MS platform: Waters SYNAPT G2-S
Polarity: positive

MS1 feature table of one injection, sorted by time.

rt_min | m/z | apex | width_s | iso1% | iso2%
10.66 | 188.974 | 1.8e2 | 43 | - | -
10.66 | 164.929 | 1.8e2 | 41 | - | -
10.66 | 130.983 | 1.6e2 | 10 | - | -
10.66 | 248.879 | 1.4e2 | 48 | - | -
10.66 | 235.871 | 1.0e2 | 12 | - | -
10.66 | 160.974 | 9.7e1 | 7 | - | -
10.66 | 176.996 | 8.8e1 | 5 | - | -
10.67 | 245.865 | 2.9e2 | 13 | - | -
10.67 | 180.947 | 2.8e2 | 67 | - | -
10.67 | 179.910 | 2.4e2 | 25 | - | -
10.67 | 198.919 | 2.3e2 | 10 | - | -
10.67 | 162.877 | 2.1e2 | 8 | - | -
10.67 | 258.863 | 2.0e2 | 35 | - | -
10.67 | 127.979 | 1.8e2 | 21 | - | -
10.67 | 302.820 | 1.8e2 | 13 | - | -
10.67 | 314.855 | 1.7e2 | 8 | - | -
10.67 | 226.923 | 1.5e2 | 6 | - | -
10.67 | 157.045 | 1.4e2 | 28 | - | -
10.67 | 190.964 | 1.3e2 | 12 | - | -
10.67 | 228.874 | 1.2e2 | 17 | - | -
10.67 | 258.897 | 1.2e2 | 8 | - | -
10.67 | 178.872 | 1.0e2 | 12 | - | -
10.69 | 284.892 | 1.7e2 | 34 | - | -
10.69 | 219.872 | 1.2e2 | 20 | - | -
10.69 | 159.946 | 1.0e2 | 15 | - | -
10.69 | 129.980 | 1.0e2 | 19 | - | -
10.69 | 250.895 | 8.9e1 | 18 | - | -
10.69 | 172.994 | 8.9e1 | 10 | - | -
10.71 | 203.142 | 1.6e2 | 10 | - | -
10.73 | 241.196 | 1.3e2 | 10 | - | -
10.73 | 173.154 | 1.3e2 | 12 | - | -
10.75 | 173.078 | 2.5e2 | 48 | - | -
10.75 | 248.863 | 2.1e2 | 40 | - | -
10.75 | 264.912 | 1.7e2 | 12 | - | -
10.75 | 145.990 | 1.6e2 | 13 | - | -
10.75 | 318.052 | 1.6e2 | 8 | - | -
10.75 | 214.894 | 1.3e2 | 39 | - | -
10.75 | 144.959 | 1.2e2 | 18 | - | -
10.75 | 132.975 | 1.1e2 | 8 | - | -
10.75 | 336.896 | 1.0e2 | 13 | - | -
10.75 | 203.052 | 9.0e1 | 7 | - | -
10.77 | 184.931 | 2.1e2 | 17 | - | -
10.77 | 158.040 | 2.1e2 | 8 | - | -
10.77 | 164.128 | 1.8e2 | 13 | - | -
10.77 | 130.965 | 1.7e2 | 33 | - | -
10.77 | 234.954 | 1.1e2 | 10 | - | -
10.77 | 216.873 | 1.0e2 | 7 | - | -
10.77 | 195.121 | 9.4e1 | 7 | - | -
10.79 | 111.968 | 2.0e2 | 19 | - | -
10.79 | 112.967 | 1.1e2 | 25 | - | -
10.79 | 131.929 | 9.2e1 | 7 | - | -
10.80 | 293.108 | 3.4e2 | 5 | - | -
10.80 | 283.030 | 2.5e2 | 34 | - | -
10.80 | 205.158 | 2.4e2 | 7 | - | -
10.80 | 256.263 | 2.0e2 | 18 | - | -
10.80 | 221.132 | 1.7e2 | 27 | - | -
10.80 | 160.120 | 1.6e2 | 7 | - | -
10.80 | 180.066 | 1.6e2 | 7 | - | -
10.80 | 227.021 | 1.5e2 | 12 | - | -
10.80 | 220.058 | 1.2e2 | 10 | - | -
10.80 | 147.117 | 1.0e2 | 7 | - | -
10.82 | 173.132 | 2.8e2 | 19 | - | -
10.82 | 356.070 | 2.2e2 | 7 | - | -
10.82 | 117.070 | 1.9e2 | 10 | - | -
10.82 | 277.076 | 1.2e2 | 13 | - | -
10.82 | 237.219 | 9.9e1 | 10 | - | -
10.82 | 121.028 | 9.3e1 | 12 | - | -
10.84 | 232.884 | 1.7e2 | 12 | - | -
10.84 | 203.904 | 1.5e2 | 67 | - | -
10.84 | 244.884 | 1.2e2 | 6 | - | -
10.86 | 224.926 | 3.1e2 | 29 | - | -
10.86 | 174.950 | 2.8e2 | 31 | - | -
10.86 | 280.872 | 2.8e2 | 11 | - | -
10.86 | 170.923 | 2.5e2 | 11 | - | -
10.86 | 240.889 | 1.5e2 | 18 | - | -
10.86 | 166.929 | 1.4e2 | 22 | - | -
10.86 | 174.934 | 1.3e2 | 7 | - | -
10.86 | 259.870 | 1.2e2 | 8 | - | -
10.87 | 217.104 | 3.0e2 | 8 | - | -
10.87 | 318.792 | 2.2e2 | 8 | - | -
10.87 | 245.865 | 2.0e2 | 7 | - | -
10.87 | 228.945 | 2.0e2 | 18 | - | -
10.87 | 130.981 | 1.5e2 | 18 | - | -
10.87 | 166.958 | 1.5e2 | 13 | - | -
10.87 | 229.892 | 1.5e2 | 7 | - | -
10.87 | 193.908 | 1.3e2 | 11 | - | -
10.87 | 290.886 | 1.3e2 | 7 | - | -
10.87 | 264.913 | 1.1e2 | 7 | - | -
10.87 | 183.940 | 1.0e2 | 11 | - | -
10.87 | 244.907 | 8.8e1 | 9 | - | -
10.90 | 203.084 | 1.7e2 | 18 | - | -
10.90 | 105.070 | 1.4e2 | 7 | - | -
10.90 | 186.185 | 1.4e2 | 7 | - | -
10.92 | 160.974 | 1.7e2 | 25 | - | -
10.92 | 350.874 | 1.2e2 | 18 | - | -
10.93 | 200.979 | 2.4e2 | 17 | - | -
10.93 | 136.931 | 2.3e2 | 35 | - | -
10.93 | 184.940 | 2.2e2 | 19 | - | -
10.93 | 220.906 | 1.9e2 | 8 | - | -
10.93 | 273.880 | 1.6e2 | 14 | - | -
10.93 | 275.885 | 1.3e2 | 7 | - | -
10.93 | 318.052 | 1.3e2 | 7 | - | -
10.93 | 210.971 | 1.2e2 | 7 | - | -
10.93 | 156.890 | 1.1e2 | 8 | - | -
10.93 | 192.909 | 1.0e2 | 10 | - | -
10.93 | 193.131 | 1.0e2 | 8 | - | -
10.93 | 215.931 | 1.0e2 | 7 | - | -
10.95 | 274.879 | 2.2e2 | 25 | - | -
10.95 | 177.912 | 1.6e2 | 7 | - | -
10.95 | 141.071 | 1.4e2 | 11 | - | -
10.95 | 169.924 | 1.3e2 | 8 | - | -
10.95 | 172.954 | 1.3e2 | 11 | - | -
10.95 | 152.903 | 1.2e2 | 12 | - | -
10.97 | 211.940 | 2.2e2 | 23 | - | -
10.97 | 175.951 | 1.4e2 | 15 | - | -
10.97 | 178.922 | 1.3e2 | 19 | - | -
10.97 | 224.882 | 1.2e2 | 8 | - | -
10.99 | 282.220 | 3.0e2 | 7 | - | -
10.99 | 173.096 | 1.7e2 | 15 | - | -
10.99 | 266.998 | 1.0e2 | 6 | - | -
11.00 | 119.086 | 3.0e2 | 15 | - | -
11.00 | 271.243 | 2.1e2 | 7 | - | -
11.00 | 203.143 | 2.0e2 | 12 | - | -
11.00 | 255.210 | 1.7e2 | 18 | - | -
11.00 | 429.087 | 1.6e2 | 23 | - | -
11.00 | 445.118 | 1.5e2 | 28 | - | -
11.00 | 227.022 | 1.5e2 | 12 | - | -
11.02 | 190.986 | 1.4e2 | 48 | - | -
11.02 | 258.884 | 1.2e2 | 21 | - | -
11.02 | 294.111 | 1.0e2 | 16 | - | -
11.02 | 225.060 | 1.0e2 | 6 | - | -
11.02 | 239.177 | 1.0e2 | 11 | - | -
11.05 | 155.974 | 3.2e2 | 21 | - | -
11.05 | 141.935 | 2.2e2 | 10 | - | -
11.05 | 212.934 | 1.8e2 | 23 | - | -
11.05 | 191.917 | 1.5e2 | 50 | - | -
11.05 | 102.948 | 1.5e2 | 31 | - | -
11.05 | 192.980 | 1.4e2 | 54 | - | -
11.05 | 176.915 | 1.2e2 | 18 | - | -
11.05 | 158.154 | 1.2e2 | 7 | - | -
11.05 | 167.033 | 1.2e2 | 7 | - | -
11.05 | 155.154 | 1.1e2 | 8 | - | -
11.06 | 149.132 | 1.3e2 | 7 | - | -
11.06 | 237.163 | 1.2e2 | 7 | - | -
11.08 | 121.065 | 3.1e2 | 21 | - | -
11.08 | 145.101 | 2.2e2 | 14 | - | -
11.08 | 257.226 | 2.1e2 | 7 | - | -
11.08 | 356.069 | 1.7e2 | 13 | - | -
11.08 | 256.263 | 1.7e2 | 12 | - | -
11.08 | 233.131 | 1.2e2 | 7 | - | -
11.08 | 215.200 | 1.2e2 | 7 | - | -
11.08 | 147.080 | 1.1e2 | 12 | - | -
11.08 | 163.038 | 9.9e1 | 7 | - | -
11.10 | 130.032 | 1.9e2 | 9 | - | -
11.10 | 392.287 | 1.2e2 | 11 | - | -
11.10 | 176.986 | 1.0e2 | 17 | - | -
11.12 | 248.861 | 2.5e2 | 11 | - | -
11.12 | 167.019 | 1.4e2 | 10 | - | -
11.12 | 180.975 | 1.1e2 | 11 | - | -
11.13 | 138.965 | 2.0e2 | 10 | - | -
11.13 | 220.934 | 1.8e2 | 11 | - | -
11.13 | 186.966 | 1.6e2 | 11 | - | -
11.13 | 193.130 | 1.4e2 | 12 | - | -
11.13 | 185.005 | 1.4e2 | 11 | - | -
11.13 | 216.929 | 1.4e2 | 6 | - | -
11.13 | 159.013 | 1.3e2 | 8 | - | -
11.13 | 164.930 | 1.2e2 | 24 | - | -
11.15 | 244.867 | 2.1e2 | 8 | - | -
11.15 | 245.865 | 2.1e2 | 7 | - | -
11.15 | 180.909 | 1.8e2 | 18 | - | -
11.15 | 264.913 | 1.8e2 | 9 | - | -
11.15 | 212.934 | 1.6e2 | 11 | - | -
11.15 | 164.128 | 1.6e2 | 24 | - | -
11.15 | 244.935 | 1.5e2 | 18 | - | -
11.15 | 238.892 | 1.4e2 | 6 | - | -
11.15 | 190.964 | 1.2e2 | 22 | - | -
11.15 | 117.946 | 1.0e2 | 11 | - | -
11.15 | 266.890 | 9.5e1 | 8 | - | -
11.15 | 295.844 | 9.4e1 | 8 | - | -
11.15 | 206.902 | 9.2e1 | 8 | - | -
11.17 | 220.112 | 2.4e2 | 40 | - | -
11.19 | 134.974 | 2.9e2 | 14 | - | -
11.19 | 292.869 | 1.9e2 | 13 | - | -
11.19 | 275.888 | 1.4e2 | 13 | - | -
11.19 | 276.894 | 1.3e2 | 15 | - | -
11.19 | 160.974 | 1.3e2 | 5 | - | -
11.19 | 237.163 | 1.0e2 | 11 | - | -
11.21 | 184.956 | 2.2e2 | 10 | - | -
11.21 | 248.967 | 2.2e2 | 8 | - | -
11.21 | 234.951 | 1.8e2 | 11 | - | -
11.21 | 318.791 | 1.8e2 | 8 | - | -
11.21 | 254.887 | 1.3e2 | 8 | - | -
11.21 | 258.898 | 1.3e2 | 8 | - | -
11.21 | 116.932 | 9.9e1 | 11 | - | -
11.21 | 242.887 | 9.3e1 | 10 | - | -
11.23 | 280.871 | 2.6e2 | 12 | - | -
11.23 | 179.909 | 2.3e2 | 23 | - | -
11.23 | 232.887 | 2.0e2 | 6 | - | -
11.23 | 132.904 | 1.9e2 | 14 | - | -
11.23 | 430.242 | 1.6e2 | 10 | - | -
11.23 | 134.919 | 1.4e2 | 12 | - | -
11.23 | 298.847 | 1.3e2 | 11 | - | -
11.23 | 164.930 | 1.2e2 | 24 | - | -
11.23 | 298.881 | 1.2e2 | 22 | - | -
11.23 | 212.950 | 1.2e2 | 9 | - | -
11.23 | 263.873 | 1.2e2 | 8 | - | -
11.23 | 177.956 | 1.1e2 | 19 | - | -
11.23 | 259.869 | 1.1e2 | 9 | - | -
11.23 | 164.968 | 9.4e1 | 6 | - | -
11.24 | 152.904 | 1.4e2 | 10 | - | -
11.24 | 164.916 | 1.4e2 | 14 | - | -
11.24 | 152.930 | 1.1e2 | 27 | - | -
11.24 | 247.241 | 9.5e1 | 13 | - | -
11.26 | 391.283 | 2.8e2 | 23 | - | -
11.26 | 272.266 | 2.3e2 | 15 | - | -
11.26 | 300.297 | 2.0e2 | 13 | - | -
11.26 | 243.211 | 1.9e2 | 11 | - | -
11.26 | 285.258 | 1.5e2 | 8 | - | -
11.26 | 357.067 | 1.3e2 | 13 | - | -
11.26 | 279.159 | 1.2e2 | 4 | - | -
11.26 | 209.011 | 1.1e2 | 8 | - | -
11.28 | 283.031 | 2.1e2 | 8 | - | -
11.28 | 205.159 | 1.9e2 | 15 | - | -
11.28 | 269.225 | 1.4e2 | 13 | - | -
11.30 | 226.928 | 1.3e2 | 10 | - | -
11.30 | 129.980 | 1.2e2 | 27 | - | -
11.30 | 100.932 | 1.1e2 | 12 | - | -
11.30 | 172.976 | 9.1e1 | 7 | - | -
11.31 | 180.947 | 3.0e2 | 38 | - | -
11.31 | 190.943 | 1.8e2 | 8 | - | -
11.31 | 188.935 | 1.5e2 | 18 | - | -
11.31 | 122.973 | 1.2e2 | 23 | - | -
11.31 | 159.946 | 1.2e2 | 12 | - | -
11.31 | 258.864 | 1.1e2 | 8 | - | -
11.31 | 142.963 | 8.9e1 | 24 | - | -
11.34 | 127.979 | 1.5e2 | 23 | - | -
11.34 | 137.002 | 1.3e2 | 15 | - | -
11.34 | 177.164 | 1.1e2 | 7 | - | -
11.34 | 202.077 | 9.8e1 | 7 | - | -
11.36 | 171.100 | 2.3e2 | 22 | - | -
11.36 | 187.148 | 2.2e2 | 13 | - | -
11.36 | 277.077 | 1.8e2 | 13 | - | -
11.36 | 239.180 | 1.7e2 | 7 | - | -
11.36 | 255.211 | 1.6e2 | 7 | - | -
11.36 | 186.186 | 1.5e2 | 7 | - | -
11.36 | 279.210 | 1.3e2 | 17 | - | -
11.36 | 299.272 | 1.3e2 | 18 | - | -
11.36 | 257.225 | 1.3e2 | 8 | - | -
11.36 | 256.263 | 1.2e2 | 18 | - | -
11.36 | 259.242 | 1.1e2 | 7 | - | -
11.37 | 136.990 | 1.7e2 | 31 | - | -
11.37 | 177.091 | 1.5e2 | 18 | - | -
11.37 | 279.231 | 9.7e1 | 6 | - | -
11.39 | 183.912 | 2.1e2 | 23 | - | -
11.39 | 145.990 | 1.1e2 | 12 | - | -
11.41 | 318.793 | 2.3e2 | 7 | - | -
11.41 | 234.952 | 1.9e2 | 19 | - | -
11.41 | 226.893 | 1.8e2 | 11 | - | -
11.41 | 152.980 | 1.8e2 | 27 | - | -
11.41 | 154.931 | 1.5e2 | 23 | - | -
11.41 | 184.938 | 1.5e2 | 8 | - | -
11.41 | 160.917 | 1.4e2 | 33 | - | -
11.41 | 226.875 | 1.3e2 | 7 | - | -
11.41 | 122.019 | 1.3e2 | 17 | - | -
11.41 | 185.910 | 9.2e1 | 7 | - | -
11.43 | 198.920 | 2.1e2 | 13 | - | -
11.43 | 132.905 | 1.9e2 | 7 | - | -
11.43 | 212.964 | 1.3e2 | 16 | - | -
11.43 | 203.004 | 1.2e2 | 7 | - | -
11.43 | 197.891 | 1.0e2 | 17 | - | -
11.43 | 203.016 | 1.0e2 | 8 | - | -
11.43 | 118.979 | 9.7e1 | 16 | - | -
11.43 | 256.887 | 9.0e1 | 8 | - | -
11.44 | 188.129 | 1.8e2 | 34 | - | -
11.44 | 284.294 | 1.6e2 | 23 | - | -
11.46 | 164.078 | 1.6e2 | 7 | - | -
11.46 | 147.117 | 1.3e2 | 12 | - | -
11.46 | 160.120 | 1.1e2 | 7 | - | -
11.46 | 105.070 | 1.0e2 | 18 | - | -
11.46 | 183.117 | 1.0e2 | 7 | - | -
11.46 | 113.133 | 9.6e1 | 9 | - | -
11.49 | 158.040 | 2.2e2 | 13 | - | -
11.49 | 232.883 | 2.1e2 | 11 | - | -
11.49 | 292.868 | 1.7e2 | 25 | - | -
11.49 | 104.963 | 1.6e2 | 23 | - | -
11.49 | 247.863 | 1.5e2 | 18 | - | -
11.49 | 208.914 | 1.1e2 | 7 | - | -
11.49 | 146.906 | 9.5e1 | 12 | - | -
11.49 | 274.857 | 9.1e1 | 11 | - | -
11.50 | 188.974 | 2.0e2 | 38 | - | -
11.50 | 226.922 | 1.5e2 | 7 | - | -
11.50 | 194.940 | 1.5e2 | 18 | - | -
11.50 | 274.879 | 1.4e2 | 18 | - | -
11.50 | 176.988 | 1.4e2 | 11 | - | -
11.50 | 286.893 | 1.4e2 | 7 | - | -
11.50 | 190.964 | 1.3e2 | 9 | - | -
11.50 | 144.997 | 1.3e2 | 35 | - | -
11.54 | 285.278 | 3.2e2 | 5 | - | -
11.54 | 130.032 | 2.1e2 | 10 | - | -
11.54 | 269.225 | 1.5e2 | 12 | - | -
11.54 | 271.242 | 1.2e2 | 7 | - | -
11.54 | 221.116 | 1.2e2 | 7 | - | -
11.54 | 266.999 | 1.1e2 | 7 | - | -
11.54 | 128.062 | 1.0e2 | 7 | - | -
11.54 | 121.028 | 9.3e1 | 7 | - | -
11.56 | 133.100 | 1.3e2 | 7 | - | -
11.57 | 190.996 | 2.0e2 | 50 | - | -
11.57 | 276.895 | 1.7e2 | 6 | - | -
11.57 | 159.013 | 1.5e2 | 21 | - | -
11.57 | 212.949 | 1.5e2 | 9 | - | -
11.57 | 264.912 | 1.5e2 | 12 | - | -
11.57 | 184.993 | 1.4e2 | 28 | - | -
11.57 | 144.867 | 1.4e2 | 37 | - | -
11.57 | 290.850 | 1.2e2 | 7 | - | -
11.57 | 184.886 | 1.1e2 | 6 | - | -
11.57 | 273.883 | 9.7e1 | 9 | - | -
11.59 | 202.895 | 3.1e2 | 47 | - | -
11.59 | 211.940 | 2.1e2 | 29 | - | -
11.59 | 186.966 | 1.9e2 | 8 | - | -
11.59 | 111.011 | 1.9e2 | 57 | - | -
11.59 | 248.862 | 1.7e2 | 18 | - | -
11.59 | 117.945 | 1.4e2 | 7 | - | -
11.59 | 166.930 | 1.3e2 | 14 | - | -
11.59 | 114.965 | 1.3e2 | 12 | - | -
11.59 | 243.211 | 1.3e2 | 7 | - | -
11.59 | 159.946 | 1.2e2 | 8 | - | -
11.59 | 219.871 | 1.1e2 | 13 | - | -
11.61 | 154.931 | 2.2e2 | 7 | - | -
11.61 | 184.930 | 2.2e2 | 11 | - | -
11.61 | 172.953 | 1.7e2 | 32 | - | -
11.61 | 220.935 | 1.6e2 | 10 | - | -
11.61 | 191.918 | 1.6e2 | 7 | - | -
11.61 | 414.267 | 1.5e2 | 34 | - | -
11.61 | 152.904 | 1.5e2 | 48 | - | -
11.61 | 266.885 | 1.4e2 | 7 | - | -
11.61 | 198.958 | 1.3e2 | 23 | - | -
11.61 | 270.886 | 1.2e2 | 7 | - | -
11.63 | 175.130 | 9.2e1 | 10 | - | -
11.65 | 187.148 | 2.2e2 | 13 | - | -
11.65 | 190.985 | 1.0e2 | 10 | - | -
11.67 | 244.866 | 2.2e2 | 7 | - | -
11.67 | 195.922 | 1.8e2 | 14 | - | -
11.67 | 134.919 | 1.7e2 | 16 | - | -
11.67 | 276.901 | 1.6e2 | 9 | - | -
11.67 | 164.930 | 1.3e2 | 11 | - | -
11.67 | 169.924 | 1.2e2 | 26 | - | -
11.67 | 274.901 | 1.2e2 | 16 | - | -
11.67 | 230.868 | 1.1e2 | 17 | - | -
11.67 | 229.859 | 1.1e2 | 10 | - | -
11.67 | 237.011 | 1.1e2 | 7 | - | -
11.67 | 172.921 | 1.0e2 | 8 | - | -
11.67 | 189.944 | 1.0e2 | 9 | - | -
11.68 | 150.112 | 3.0e2 | 25 | - | -
11.68 | 222.112 | 2.6e2 | 20 | - | -
11.68 | 202.872 | 2.4e2 | 19 | - | -
11.68 | 198.909 | 1.9e2 | 7 | - | -
11.68 | 318.792 | 1.6e2 | 8 | - | -
11.68 | 254.887 | 1.4e2 | 14 | - | -
11.68 | 318.052 | 1.4e2 | 13 | - | -
11.68 | 220.866 | 1.3e2 | 10 | - | -
11.68 | 192.910 | 1.0e2 | 13 | - | -
11.68 | 192.928 | 1.0e2 | 7 | - | -
11.70 | 278.831 | 2.3e2 | 6 | - | -
11.70 | 176.998 | 1.8e2 | 15 | - | -
11.70 | 174.934 | 1.5e2 | 20 | - | -
11.70 | 180.923 | 9.2e1 | 10 | - | -
11.72 | 121.064 | 2.7e2 | 11 | - | -
11.72 | 163.111 | 2.4e2 | 15 | - | -
11.72 | 213.161 | 2.4e2 | 13 | - | -
11.72 | 298.082 | 2.1e2 | 6 | - | -
11.72 | 117.070 | 2.0e2 | 18 | - | -
11.72 | 203.084 | 2.0e2 | 12 | - | -
11.72 | 201.046 | 1.4e2 | 18 | - | -
11.74 | 150.026 | 1.9e2 | 12 | - | -
11.74 | 135.081 | 1.2e2 | 6 | - | -
11.74 | 177.865 | 1.2e2 | 10 | - | -
11.74 | 259.241 | 1.1e2 | 7 | - | -
11.74 | 256.263 | 9.1e1 | 7 | - | -
11.75 | 166.946 | 2.8e2 | 18 | - | -
11.75 | 176.948 | 2.2e2 | 19 | - | -
11.75 | 226.893 | 2.2e2 | 28 | - | -
11.75 | 258.883 | 1.5e2 | 16 | - | -
11.75 | 184.941 | 1.2e2 | 12 | - | -
11.75 | 221.153 | 1.1e2 | 7 | - | -
11.75 | 244.907 | 1.1e2 | 10 | - | -
11.75 | 164.916 | 9.1e1 | 19 | - | -
11.78 | 166.959 | 2.5e2 | 34 | - | -
11.78 | 136.954 | 2.2e2 | 11 | - | -
11.78 | 276.873 | 2.1e2 | 37 | - | -
11.78 | 231.897 | 2.0e2 | 22 | - | -
11.78 | 176.914 | 1.9e2 | 64 | - | -
11.78 | 225.131 | 1.6e2 | 17 | - | -
11.78 | 179.125 | 1.4e2 | 17 | - | -
11.78 | 220.060 | 1.0e2 | 16 | - | -
11.80 | 372.101 | 1.6e2 | 12 | - | -
11.80 | 192.980 | 1.4e2 | 37 | - | -
11.80 | 279.160 | 9.0e1 | 8 | - | -
11.81 | 300.061 | 1.8e2 | 7 | - | -
11.81 | 153.066 | 1.5e2 | 7 | - | -
11.81 | 172.170 | 1.4e2 | 7 | - | -
